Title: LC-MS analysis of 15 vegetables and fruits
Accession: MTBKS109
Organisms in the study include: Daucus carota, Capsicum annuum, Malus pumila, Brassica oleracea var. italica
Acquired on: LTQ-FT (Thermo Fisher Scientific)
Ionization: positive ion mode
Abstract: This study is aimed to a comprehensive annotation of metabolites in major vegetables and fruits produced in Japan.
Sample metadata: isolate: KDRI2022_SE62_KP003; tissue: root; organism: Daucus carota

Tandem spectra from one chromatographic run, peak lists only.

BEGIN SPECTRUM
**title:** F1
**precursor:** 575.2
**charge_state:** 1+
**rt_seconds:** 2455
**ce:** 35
    215.0|51
    297.1|105
    298.1|107
    309.1|292
    310.1|182
    311.2|77
    312.3|117
    321.1|49
    322.1|43
    328.2|71
    333.2|31
    352.1|41
    364.2|44
    388.2|100
    491.0|67
    509.1|53
    510.2|194
    513.6|51
    527.2|65
    528.1|255
    531.3|40
    532.6|36
    539.2|42
    545.0|993
    546.2|999
    557.3|249
    558.2|53
    564.1|53
END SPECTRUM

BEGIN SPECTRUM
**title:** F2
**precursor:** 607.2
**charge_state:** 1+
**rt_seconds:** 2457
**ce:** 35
    233.1|140
    264.2|197
    309.2|116
    333.3|121
    341.0|130
    359.3|336
    396.9|232
    409.4|172
    411.4|99
    426.9|170
    432.1|181
    489.2|197
    494.7|105
    516.9|252
    519.7|158
    535.4|118
    547.4|128
    553.3|238
    559.1|215
    561.0|216
    561.6|153
    563.2|479
    571.0|779
    577.1|99
    588.3|522
    589.2|999
    590.8|120
    598.0|438
END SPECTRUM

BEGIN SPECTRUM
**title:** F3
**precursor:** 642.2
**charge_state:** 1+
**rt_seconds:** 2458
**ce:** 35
    191.0|188
    233.2|188
    279.3|50
    297.4|60
    323.2|51
    328.8|54
    341.1|134
    358.9|73
    379.1|156
    390.2|50
    396.7|130
    425.0|52
    457.0|68
    510.3|188
    538.4|49
    541.3|54
    546.8|55
    558.4|265
    559.1|522
    568.6|134
    569.5|62
    571.0|66
    580.4|103
    589.1|172
    605.3|50
    606.9|999
    608.6|82
    623.5|115
END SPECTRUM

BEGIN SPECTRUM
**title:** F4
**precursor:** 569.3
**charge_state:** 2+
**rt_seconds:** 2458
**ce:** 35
    177.0|59
    243.1|115
    260.1|466
    373.2|367
    444.3|163
    471.2|31
    492.3|48
    495.0|73
    503.9|37
    519.3|278
    520.2|135
    522.8|76
    531.9|129
    551.8|127
    560.5|300
    602.3|40
    618.4|257
    619.3|293
    620.3|37
    747.3|63
    765.4|753
    766.4|154
    878.5|999
    879.6|189
    934.4|62
    943.5|71
    961.5|338
    962.5|53
END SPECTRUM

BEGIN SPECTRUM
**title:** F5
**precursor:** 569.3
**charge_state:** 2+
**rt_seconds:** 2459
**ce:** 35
    177.0|55
    243.0|101
    260.0|499
    261.1|50
    373.1|344
    374.2|42
    444.3|172
    492.1|62
    495.1|79
    519.3|321
    520.3|145
    522.9|157
    531.9|127
    552.0|201
    560.6|467
    602.1|62
    618.6|297
    619.3|354
    620.4|114
    747.4|57
    765.4|702
    766.5|319
    860.5|54
    878.5|999
    879.5|341
    934.3|80
    961.5|339
    962.5|109
END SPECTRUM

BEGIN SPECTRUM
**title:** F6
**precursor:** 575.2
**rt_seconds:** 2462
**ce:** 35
    297.1|129
    309.1|162
    311.1|26
    321.1|65
    327.0|18
    333.4|12
    339.2|21
    344.4|12
    351.2|33
    363.2|41
    365.2|18
    369.3|12
    395.1|16
    403.2|21
    405.1|24
    420.8|18
    491.2|53
    509.1|125
    509.9|15
    517.6|17
    521.3|23
    527.2|138
    531.3|23
    539.1|18
    545.0|999
    556.2|18
    557.3|48
    566.9|18
END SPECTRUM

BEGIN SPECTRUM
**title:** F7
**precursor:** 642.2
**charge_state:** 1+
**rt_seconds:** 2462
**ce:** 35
    191.0|186
    208.2|80
    233.1|105
    257.2|79
    279.3|79
    293.1|137
    323.3|212
    340.9|240
    365.3|90
    379.1|338
    392.3|79
    397.0|81
    510.2|138
    518.4|134
    553.0|112
    558.2|514
    559.1|999
    563.8|185
    567.7|122
    588.7|141
    589.4|95
    595.6|129
    598.3|87
    606.4|538
    607.2|360
    619.8|121
    622.1|205
    624.5|251
END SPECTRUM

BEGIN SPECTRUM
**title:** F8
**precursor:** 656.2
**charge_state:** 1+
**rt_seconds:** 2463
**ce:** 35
    189.0|64
    191.1|148
    233.1|100
    293.2|59
    355.1|88
    361.2|60
    377.4|82
    379.1|868
    397.0|137
    408.7|80
    490.2|73
    537.1|79
    540.2|967
    541.2|339
    554.4|97
    567.3|70
    572.8|999
    582.7|72
    589.6|313
    590.6|628
    591.3|100
    593.4|57
    602.7|115
    612.5|56
    617.0|114
    620.4|176
    642.4|80
    643.2|211
END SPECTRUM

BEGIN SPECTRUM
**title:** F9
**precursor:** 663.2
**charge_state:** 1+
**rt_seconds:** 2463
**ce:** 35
    414.2|50
    487.3|10
    530.1|21
    577.0|41
    589.3|14
    618.1|250
    619.2|999
    627.3|23
    633.2|13
    636.6|11
    644.2|20
    645.2|201
END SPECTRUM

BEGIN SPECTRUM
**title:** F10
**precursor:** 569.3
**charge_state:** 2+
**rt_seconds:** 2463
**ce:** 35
    243.0|92
    260.1|404
    373.1|325
    374.0|35
    444.3|165
    467.6|56
    492.3|39
    494.8|45
    517.8|51
    519.4|224
    520.3|89
    523.2|85
    531.7|123
    551.5|92
    552.3|71
    560.6|416
    602.2|41
    618.6|277
    619.4|245
    620.3|55
    765.4|515
    766.5|180
    878.4|999
    879.6|275
    934.2|46
    943.4|79
    961.3|173
    962.4|76
END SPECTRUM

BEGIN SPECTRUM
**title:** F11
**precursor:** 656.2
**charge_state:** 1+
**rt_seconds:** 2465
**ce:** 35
    191.0|94
    233.1|127
    293.1|62
    379.0|745
    396.9|77
    440.1|66
    445.2|68
    450.9|62
    499.4|107
    529.3|73
    540.2|999
    541.2|581
    549.2|67
    559.2|58
    572.4|255
    573.0|550
    582.7|116
    589.4|90
    590.1|381
    590.7|478
    596.3|99
    597.6|68
    603.0|136
    609.6|152
    617.3|395
    634.0|139
    638.1|80
    638.8|138
END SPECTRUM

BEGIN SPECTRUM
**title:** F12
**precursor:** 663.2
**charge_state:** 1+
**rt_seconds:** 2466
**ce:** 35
    414.2|16
    415.2|25
    512.3|22
    530.1|15
    576.8|51
    601.1|21
    615.2|14
    617.3|18
    618.3|164
    619.2|999
    627.3|12
    630.3|13
    633.2|16
    645.3|165
END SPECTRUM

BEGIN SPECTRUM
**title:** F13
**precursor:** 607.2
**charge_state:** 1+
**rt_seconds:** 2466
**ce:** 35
    236.1|264
    274.1|86
    309.0|75
    313.4|75
    328.3|119
    364.5|120
    371.0|85
    398.1|106
    426.2|150
    428.5|68
    437.9|109
    446.3|72
    450.9|382
    473.0|121
    481.5|75
    491.3|140
    497.1|179
    514.4|102
    517.8|135
    521.2|96
    554.3|102
    564.2|109
    572.4|249
    577.2|270
    590.1|999
    590.9|205
    598.2|248
    599.8|124
END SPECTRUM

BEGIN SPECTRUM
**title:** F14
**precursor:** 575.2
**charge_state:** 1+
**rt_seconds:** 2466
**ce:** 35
    215.0|38
    245.2|23
    289.2|29
    297.2|85
    309.2|189
    311.1|63
    321.1|45
    326.2|26
    339.4|25
    363.1|54
    387.2|44
    395.1|92
    396.6|21
    403.1|24
    421.3|24
    491.2|29
    501.5|36
    509.0|38
    518.2|35
    521.0|45
    527.1|151
    528.0|35
    539.2|69
    545.1|999
    556.7|117
    557.4|97
    561.1|28
    566.3|30
END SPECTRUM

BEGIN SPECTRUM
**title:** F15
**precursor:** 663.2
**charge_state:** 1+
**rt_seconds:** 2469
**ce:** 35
    483.1|25
    530.1|15
    577.2|14
    619.1|999
    645.2|216
    653.7|20
END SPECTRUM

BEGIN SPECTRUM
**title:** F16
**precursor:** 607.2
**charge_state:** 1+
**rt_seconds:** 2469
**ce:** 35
    186.8|50
    245.1|70
    263.0|79
    264.3|49
    360.5|168
    380.4|160
    386.3|81
    417.0|86
    439.3|105
    445.9|172
    450.2|64
    451.4|69
    505.2|54
    508.2|162
    516.3|53
    532.5|57
    538.6|61
    545.5|54
    547.4|93
    562.3|102
    570.3|473
    571.0|105
    573.4|81
    575.3|69
    580.3|53
    590.2|999
    591.3|185
    593.7|55
END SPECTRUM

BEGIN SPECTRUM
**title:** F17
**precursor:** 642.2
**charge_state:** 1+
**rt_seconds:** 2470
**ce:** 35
    214.9|204
    218.4|110
    341.3|148
    343.9|125
    353.4|108
    379.3|672
    380.3|178
    398.1|140
    460.2|259
    482.4|140
    502.3|272
    511.3|128
    525.5|143
    543.2|122
    559.5|999
    560.1|847
    572.2|149
    575.2|295
    583.3|388
    590.0|282
    599.3|120
    601.6|233
    605.7|139
    607.3|131
    608.1|560
    625.2|491
    628.4|134
    634.4|339
END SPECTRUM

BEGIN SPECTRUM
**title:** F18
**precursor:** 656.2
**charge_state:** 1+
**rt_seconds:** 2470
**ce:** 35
    191.1|148
    214.9|72
    233.1|97
    325.1|86
    328.2|84
    379.1|332
    404.2|90
    461.3|68
    507.9|57
    525.5|83
    538.8|67
    540.3|999
    541.2|740
    554.8|84
    558.7|99
    571.5|71
    572.8|528
    589.6|72
    590.4|284
    595.1|117
    600.2|70
    611.6|64
    618.9|74
    620.6|250
    636.1|68
    637.6|112
    638.4|138
    646.3|163
END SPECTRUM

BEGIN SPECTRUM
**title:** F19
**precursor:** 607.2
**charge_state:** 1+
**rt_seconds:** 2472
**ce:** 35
    192.1|167
    233.3|144
    261.4|188
    327.4|183
    337.9|147
    360.4|288
    366.3|164
    370.2|146
    379.1|164
    404.7|296
    421.8|147
    424.7|146
    427.8|525
    477.9|230
    491.6|387
    492.3|198
    518.1|360
    520.7|244
    546.3|202
    552.9|362
    554.5|183
    559.8|608
    572.4|545
    577.7|314
    590.2|999
    591.3|543
    595.8|409
    598.5|386
END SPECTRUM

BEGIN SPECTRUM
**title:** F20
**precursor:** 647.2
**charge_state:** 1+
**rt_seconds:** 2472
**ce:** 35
    399.2|49
    437.1|28
    467.2|21
    561.3|74
    585.2|22
    603.2|999
    629.2|237
END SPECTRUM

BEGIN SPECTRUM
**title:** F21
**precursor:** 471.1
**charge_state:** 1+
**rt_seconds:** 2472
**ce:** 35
    162.4|20
    169.1|27
    179.2|21
    212.7|14
    223.0|999
    245.3|25
    255.3|23
    279.2|13
    283.3|25
    291.1|25
    303.4|27
    305.2|34
    309.2|175
    312.3|30
    349.1|22
    369.1|25
    378.1|13
    382.4|25
    390.6|15
    413.2|28
    414.4|18
    425.6|18
    427.4|46
    434.7|22
    435.4|13
    452.3|97
    453.4|80
    463.1|30
END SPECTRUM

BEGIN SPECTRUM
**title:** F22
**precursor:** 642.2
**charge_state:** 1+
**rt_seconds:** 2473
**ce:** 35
    234.1|90
    275.1|99
    297.1|107
    312.3|179
    319.4|74
    342.0|90
    377.1|116
    379.1|246
    380.2|516
    395.7|126
    403.0|74
    482.5|78
    507.8|69
    526.2|111
    542.4|252
    558.3|142
    559.5|423
    560.2|999
    562.4|72
    570.7|97
    572.3|209
    589.9|279
    593.7|115
    607.3|399
    607.9|462
    623.8|80
    625.4|92
    628.8|491
END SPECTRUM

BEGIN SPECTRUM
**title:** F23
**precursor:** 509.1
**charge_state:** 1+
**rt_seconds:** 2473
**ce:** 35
    261.1|18
    423.1|39
    465.1|999
END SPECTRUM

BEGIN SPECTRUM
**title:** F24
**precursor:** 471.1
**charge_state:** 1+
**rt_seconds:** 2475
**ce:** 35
    217.5|11
    223.0|999
    224.9|15
    226.2|11
    230.6|26
    308.1|27
    309.2|131
    339.0|31
    345.2|10
    357.0|12
    371.2|22
    391.1|10
    394.9|10
    399.4|16
    424.7|34
    425.6|28
    427.2|82
    435.2|11
    452.4|44
    453.2|91
END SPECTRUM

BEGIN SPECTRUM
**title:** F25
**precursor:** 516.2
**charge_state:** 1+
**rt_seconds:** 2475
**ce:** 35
    223.0|999
    230.9|24
    435.0|21
    470.8|72
END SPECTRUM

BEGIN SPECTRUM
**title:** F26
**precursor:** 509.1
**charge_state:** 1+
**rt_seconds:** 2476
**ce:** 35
    423.1|28
    465.1|999
END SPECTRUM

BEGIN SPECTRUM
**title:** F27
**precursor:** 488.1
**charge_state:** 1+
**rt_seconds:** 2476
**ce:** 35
    155.0|23
    161.7|11
    223.0|72
    235.1|13
    275.0|66
    276.1|35
    290.3|24
    307.1|27
    333.1|296
    334.9|999
    336.2|195
    337.1|15
    345.2|27
    355.2|113
    356.0|31
    360.3|13
    371.3|16
    397.5|50
    398.5|32
    401.3|21
    403.3|176
    404.4|84
    427.0|14
    442.2|20
    457.2|29
    469.2|28
    470.6|206
    474.6|32
END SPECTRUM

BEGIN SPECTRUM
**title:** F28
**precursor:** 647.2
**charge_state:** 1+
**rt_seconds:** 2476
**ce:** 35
    399.1|37
    437.2|24
    467.2|17
    561.3|43
    585.3|33
    603.2|999
    629.2|238
END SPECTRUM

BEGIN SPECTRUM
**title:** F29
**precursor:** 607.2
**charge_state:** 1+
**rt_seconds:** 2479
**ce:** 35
    233.1|124
    311.1|111
    341.2|273
    359.1|367
    361.2|100
    378.8|197
    396.9|259
    404.5|137
    413.1|96
    426.2|114
    427.1|195
    431.1|146
    532.9|91
    541.1|151
    544.3|182
    549.7|135
    551.8|103
    553.2|116
    558.7|408
    559.3|229
    560.9|214
    562.4|350
    570.4|241
    571.3|564
    577.3|104
    583.5|263
    588.8|891
    589.4|999
END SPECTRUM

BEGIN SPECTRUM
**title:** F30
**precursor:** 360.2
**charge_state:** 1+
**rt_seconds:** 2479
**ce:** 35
    111.0|12
    124.9|15
    135.0|16
    139.0|406
    153.1|55
    163.0|20
    180.4|129
    181.0|267
    223.0|78
    229.0|10
    265.1|10
    341.6|23
    342.8|999
END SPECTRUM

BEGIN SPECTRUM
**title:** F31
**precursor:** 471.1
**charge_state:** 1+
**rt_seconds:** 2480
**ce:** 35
    162.9|25
    208.2|23
    223.0|999
    230.8|25
    245.3|13
    277.0|17
    297.0|15
    301.2|22
    308.1|86
    309.2|96
    314.0|10
    319.2|19
    339.3|41
    342.3|18
    348.3|28
    355.5|14
    371.1|12
    393.7|18
    406.5|44
    409.3|11
    423.1|10
    427.2|109
    430.0|43
    435.1|95
    441.8|33
    452.8|83
    453.4|78
    454.1|20
END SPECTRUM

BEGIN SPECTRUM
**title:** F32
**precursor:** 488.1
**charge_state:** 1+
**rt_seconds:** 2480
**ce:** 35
    203.0|26
    203.9|19
    223.1|85
    245.2|32
    275.1|139
    276.0|23
    317.1|80
    326.0|28
    333.2|471
    334.3|169
    335.1|999
    336.1|223
    337.1|20
    355.3|133
    356.2|71
    357.2|37
    367.2|21
    371.3|23
    397.5|40
    398.1|49
    403.4|45
    414.2|27
    442.1|30
    458.4|29
    469.1|31
    470.6|135
    479.3|40
    481.4|58
END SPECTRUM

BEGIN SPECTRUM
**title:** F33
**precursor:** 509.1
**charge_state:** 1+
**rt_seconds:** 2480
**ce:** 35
    261.0|15
    423.1|40
    465.1|999
END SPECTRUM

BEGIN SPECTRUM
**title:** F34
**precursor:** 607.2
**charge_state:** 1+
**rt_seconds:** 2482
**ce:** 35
    263.1|110
    277.1|119
    343.1|189
    359.1|616
    363.3|132
    364.9|151
    379.1|193
    387.2|179
    390.9|119
    403.2|132
    444.9|394
    459.6|333
    461.2|135
    477.3|154
    499.4|123
    510.3|173
    520.2|116
    545.1|225
    552.6|131
    553.3|154
    554.9|111
    559.0|697
    561.2|143
    562.5|162
    571.2|943
    576.6|428
    588.3|473
    589.3|999
END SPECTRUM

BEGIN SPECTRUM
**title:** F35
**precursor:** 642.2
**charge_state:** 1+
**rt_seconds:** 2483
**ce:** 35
    191.0|123
    233.0|179
    323.4|108
    341.1|171
    379.0|321
    397.0|95
    493.5|55
    523.3|59
    534.8|59
    541.3|71
    553.3|79
    558.9|999
    567.3|49
    579.6|54
    588.7|80
    589.3|102
    596.4|142
    597.9|51
    603.3|103
    605.4|81
    606.6|659
    617.1|70
    617.8|67
    621.2|113
    622.2|78
    624.3|66
    627.6|117
    633.0|56
END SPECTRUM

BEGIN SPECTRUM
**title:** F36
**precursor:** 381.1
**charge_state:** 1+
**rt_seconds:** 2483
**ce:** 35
    172.9|53
    187.0|34
    188.9|32
    191.0|76
    201.0|104
    203.3|33
    212.0|49
    215.0|57
    217.0|52
    219.0|999
    232.9|59
    239.1|36
    249.2|50
    261.1|79
    279.1|42
    291.0|67
    294.3|36
    299.1|53
    300.9|33
    308.5|37
    316.4|65
    318.1|33
    334.7|55
    335.4|76
    345.2|62
    362.2|173
    363.3|274
    371.5|48
END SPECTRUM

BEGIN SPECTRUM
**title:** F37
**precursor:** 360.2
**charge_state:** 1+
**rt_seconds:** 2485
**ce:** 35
    110.9|19
    124.9|27
    135.0|13
    139.0|552
    152.9|56
    163.0|38
    180.1|43
    180.8|426
    223.1|77
    229.1|43
    265.2|19
    342.3|292
    342.9|999
END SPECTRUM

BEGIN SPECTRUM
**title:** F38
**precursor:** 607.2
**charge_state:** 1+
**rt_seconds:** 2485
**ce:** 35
    275.0|68
    311.7|110
    324.7|87
    341.3|234
    359.2|401
    379.0|67
    396.6|68
    404.5|79
    424.3|71
    435.5|122
    459.5|104
    501.6|175
    526.9|137
    531.2|222
    543.4|71
    549.8|163
    553.0|119
    558.5|287
    559.3|216
    561.0|209
    562.7|62
    571.1|307
    576.4|70
    577.5|119
    586.2|65
    588.2|76
    589.1|999
    592.1|114
END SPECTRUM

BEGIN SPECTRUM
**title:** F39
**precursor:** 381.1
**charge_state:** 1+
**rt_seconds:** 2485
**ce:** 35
    124.9|29
    144.9|97
    171.2|39
    172.9|33
    180.5|57
    182.2|29
    188.9|37
    190.9|88
    201.1|218
    217.0|46
    219.0|999
    220.3|28
    223.2|32
    236.8|31
    261.0|79
    263.2|65
    275.0|32
    290.1|82
    291.1|52
    317.1|176
    320.9|29
    322.1|36
    336.1|43
    345.2|38
    362.9|398
    363.5|24
    371.8|53
    372.7|69
END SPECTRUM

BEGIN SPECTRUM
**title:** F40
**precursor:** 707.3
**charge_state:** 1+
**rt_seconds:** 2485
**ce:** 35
    273.3|29
    275.3|21
    322.8|27
    365.1|999
    366.8|40
    439.3|37
    446.3|35
    467.2|42
    469.1|48
    526.7|77
    533.1|46
    539.4|30
    544.9|58
    547.8|55
    561.2|22
    575.1|35
    578.3|26
    587.0|23
    602.3|34
    608.2|22
    639.5|44
    649.3|96
    660.5|23
    662.6|23
    669.1|30
    688.3|162
    689.2|111
    698.0|27
END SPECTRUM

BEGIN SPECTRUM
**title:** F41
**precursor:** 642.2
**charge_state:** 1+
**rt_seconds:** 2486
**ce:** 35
    186.9|91
    189.1|50
    191.2|76
    257.0|73
    323.2|56
    325.1|57
    341.1|217
    369.3|84
    375.4|83
    378.0|60
    379.1|204
    397.2|117
    409.3|107
    445.5|94
    468.2|50
    553.5|88
    559.0|999
    579.9|240
    586.7|75
    588.9|143
    590.1|65
    603.6|145
    606.4|640
    607.1|301
    607.7|161
    609.4|92
    622.2|86
    624.4|254
END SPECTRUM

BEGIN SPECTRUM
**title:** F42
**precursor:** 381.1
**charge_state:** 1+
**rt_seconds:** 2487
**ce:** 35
    130.0|33
    144.9|54
    145.5|26
    147.0|24
    173.0|76
    195.2|31
    201.0|143
    202.1|31
    214.9|45
    219.0|999
    230.1|57
    236.8|56
    238.2|36
    251.1|27
    257.0|58
    261.0|89
    274.9|30
    276.0|26
    282.3|84
    291.0|25
    309.4|36
    317.1|35
    318.3|36
    334.9|75
    340.3|41
    357.5|44
    362.3|248
    363.3|337
END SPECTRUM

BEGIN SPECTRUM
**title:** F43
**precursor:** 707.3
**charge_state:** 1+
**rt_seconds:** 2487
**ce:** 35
    275.0|44
    323.0|56
    325.2|35
    347.0|44
    357.3|51
    365.1|999
    367.3|82
    380.9|51
    421.2|69
    481.2|37
    494.0|34
    497.4|48
    527.2|60
    544.7|70
    545.6|52
    578.3|81
    609.1|31
    616.0|44
    625.3|70
    626.4|31
    657.5|86
    662.8|78
    671.5|41
    674.2|35
    678.8|155
    688.2|162
    689.4|152
    696.5|64
END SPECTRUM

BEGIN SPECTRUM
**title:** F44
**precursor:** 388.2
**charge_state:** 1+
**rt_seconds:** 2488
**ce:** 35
    124.9|41
    139.0|999
    153.0|166
    162.9|26
    165.1|68
    180.9|442
    190.2|37
    223.1|85
    225.2|198
    226.1|330
    230.1|29
    285.0|36
    298.0|43
    305.7|49
    307.1|33
    324.1|93
    325.3|106
    328.5|28
    342.8|289
    352.1|122
    353.3|29
    354.4|51
    360.1|47
    360.8|25
    370.0|187
    371.3|142
    378.8|67
    379.8|140
END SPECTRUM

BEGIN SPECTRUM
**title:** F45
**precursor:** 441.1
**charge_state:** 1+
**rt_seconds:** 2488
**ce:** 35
    132.9|20
    178.0|11
    192.9|999
END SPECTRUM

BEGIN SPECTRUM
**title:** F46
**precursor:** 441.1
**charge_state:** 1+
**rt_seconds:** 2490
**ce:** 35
    132.9|21
    193.0|999
    230.9|14
END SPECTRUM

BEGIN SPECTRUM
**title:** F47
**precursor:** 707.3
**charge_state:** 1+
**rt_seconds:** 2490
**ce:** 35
    225.1|23
    292.9|46
    308.4|23
    363.1|19
    365.1|999
    428.2|27
    432.2|19
    439.4|33
    455.2|16
    515.0|18
    522.5|50
    526.8|27
    544.0|35
    548.5|36
    578.1|64
    626.1|39
    628.4|37
    641.3|36
    644.5|20
    646.6|79
    651.3|63
    657.8|19
    663.3|152
    670.2|69
    678.8|28
    683.3|248
    688.5|106
    689.4|123
END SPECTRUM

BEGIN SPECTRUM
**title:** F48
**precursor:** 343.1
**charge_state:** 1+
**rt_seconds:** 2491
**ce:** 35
    124.8|33
    135.0|85
    138.9|840
    153.1|95
    163.0|88
    177.0|155
    180.8|621
    205.2|37
    208.1|34
    211.1|70
    215.2|34
    219.3|64
    223.1|282
    227.0|36
    229.2|49
    239.3|31
    252.6|82
    253.4|34
    266.8|45
    269.0|29
    283.1|55
    289.2|34
    297.1|51
    298.3|38
    307.2|210
    325.2|999
    330.9|79
    334.3|707
END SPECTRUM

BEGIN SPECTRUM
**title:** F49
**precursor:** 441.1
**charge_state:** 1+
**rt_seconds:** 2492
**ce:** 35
    133.0|19
    178.0|10
    193.0|999
    230.8|12
END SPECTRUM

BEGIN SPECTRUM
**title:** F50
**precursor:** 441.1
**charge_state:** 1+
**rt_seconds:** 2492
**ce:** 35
    132.9|25
    133.9|21
    178.0|12
    179.0|10
    193.0|999
    194.0|994
    230.9|20
    231.9|14
    424.2|14
END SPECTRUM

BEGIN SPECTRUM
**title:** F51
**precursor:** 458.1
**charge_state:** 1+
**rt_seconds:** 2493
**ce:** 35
    202.7|131
    206.2|144
    226.0|145
    245.4|244
    257.1|126
    277.3|474
    297.3|166
    300.0|371
    326.1|191
    326.9|346
    328.3|187
    337.2|109
    338.4|109
    344.1|117
    345.1|486
    369.0|500
    380.2|105
    396.1|267
    399.3|293
    412.0|287
    413.5|254
    414.3|999
    415.4|422
    422.2|118
    440.3|379
    441.0|157
    443.0|175
    449.1|271
END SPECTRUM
